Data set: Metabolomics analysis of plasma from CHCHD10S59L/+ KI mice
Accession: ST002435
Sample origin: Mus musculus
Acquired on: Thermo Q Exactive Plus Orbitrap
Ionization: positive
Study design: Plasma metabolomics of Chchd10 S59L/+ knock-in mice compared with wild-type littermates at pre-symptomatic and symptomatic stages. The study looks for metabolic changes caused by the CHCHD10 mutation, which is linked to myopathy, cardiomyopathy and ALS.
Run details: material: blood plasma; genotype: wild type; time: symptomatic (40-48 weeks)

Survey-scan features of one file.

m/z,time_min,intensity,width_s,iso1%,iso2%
636.389,8.30,1.9e6,5,-,-
448.318,8.30,8.3e5,4,-,-
728.450,8.31,7.7e5,4,45,-
650.405,8.31,4.2e5,4,35,-
744.423,8.31,7.1e5,4,40,18
637.393,8.31,7.0e5,5,-,-
661.429,8.31,3.9e5,4,-,-
86.061,8.32,5.6e5,2,-,-
114.092,8.32,4.7e5,4,-,-
660.426,8.33,8.9e5,5,-,-
700.421,8.33,3.5e5,6,45,-
704.392,8.34,1.5e6,3,35,12
187.108,8.34,4.7e5,5,-,-
61.041,8.35,4.7e5,3,-,-
678.436,8.36,1.3e6,4,-,-
835.669,8.36,3.2e5,4,-,-
74.097,8.37,1.9e6,12,-,-
679.440,8.37,5.1e5,4,-,-
674.382,8.38,1.6e6,4,31,11
704.452,8.38,1.6e6,6,43,-
662.429,8.38,1.5e6,4,42,-
684.411,8.38,4.8e5,4,50,-
744.449,8.38,4.2e5,6,41,-
760.479,8.38,3.4e5,6,44,-
686.441,8.38,3.1e5,5,-,-
678.472,8.38,5.1e5,4,35,-
125.000,8.38,3.1e5,6,-,-
730.431,8.38,2.8e5,17,48,-
658.408,8.39,1.7e6,5,38,-
799.672,8.39,7.4e5,5,-,-
114.092,8.39,4.8e5,2,-,-
809.656,8.40,3.2e5,5,50,-
800.675,8.41,4.0e5,5,-,-
158.093,8.41,3.1e5,4,-,-
114.092,8.41,4.9e5,3,8,-
675.445,8.41,2.5e5,4,-,-
650.441,8.42,1.9e6,5,37,9
836.605,8.42,7.3e5,4,52,14
112.076,8.42,4.7e5,2,-,-
785.656,8.43,1.2e6,5,53,23
674.441,8.43,6.8e5,4,-,-
674.404,8.45,1.5e6,5,38,-
86.061,8.46,5.7e5,5,-,-
828.670,8.46,3.1e5,6,53,-
690.376,8.46,3.9e5,3,38,17
702.437,8.47,5.6e5,7,-,-
114.067,8.47,4.0e5,71,-,-
783.640,8.47,3.2e5,4,-,-
114.092,8.48,5.6e5,3,-,-
147.085,8.48,4.0e5,82,-,-
58.066,8.48,3.3e5,2,-,-
566.383,8.48,7.5e5,3,38,9
827.667,8.48,6.0e5,6,-,-
296.259,8.48,4.4e5,2,19,-
223.989,8.48,2.7e5,7,-,-
325.249,8.48,2.4e5,4,20,-
61.041,8.49,4.6e5,9,-,-
170.118,8.49,2.8e5,6,-,-
660.425,8.49,2.0e6,4,34,-
101.060,8.49,3.4e5,5,-,-
74.061,8.50,1.9e6,6,4,-
86.061,8.50,5.8e5,2,-,-
58.066,8.50,3.9e5,3,-,-
682.408,8.50,2.8e5,4,54,-
102.056,8.50,1.6e6,5,5,-
648.389,8.50,1.6e6,4,35,-
662.405,8.50,1.5e6,5,36,-
718.432,8.50,1.1e6,6,40,-
708.483,8.50,5.5e5,13,-,-
114.092,8.50,5.4e5,4,12,-
161.131,8.50,4.5e5,5,-,-
825.651,8.50,3.5e5,10,-,-
164.030,8.50,3.2e5,5,-,-
434.302,8.50,2.9e5,4,-,-
712.419,8.50,2.6e5,5,-,-
238.111,8.50,3.1e5,5,-,-
672.425,8.51,2.7e5,3,44,-
132.102,8.51,1.5e6,53,-,-
144.066,8.52,1.1e6,73,-,-
670.407,8.52,3.0e5,4,42,-
151.116,8.53,5.0e5,89,-,-
757.625,8.53,3.5e5,5,-,-
112.076,8.54,6.0e5,12,8,-
708.447,8.54,3.1e5,5,48,-
86.061,8.55,5.6e5,4,-,-
704.416,8.56,1.2e6,10,39,-
580.399,8.56,2.6e5,4,-,-
645.401,8.56,4.8e5,4,-,-
114.092,8.56,4.8e5,15,-,-
144.102,8.56,3.4e5,5,-,-
750.494,8.57,9.9e5,4,37,11
623.416,8.57,1.9e6,7,41,8
705.593,8.58,3.5e5,4,47,15
522.357,8.58,3.2e5,5,-,-
714.377,8.59,2.5e5,5,50,20
732.448,8.59,5.8e5,7,43,-
638.405,8.60,8.9e5,4,-,-
664.420,8.60,6.9e5,11,-,-
698.403,8.60,3.0e5,6,-,-
808.573,8.61,1.9e6,4,44,12
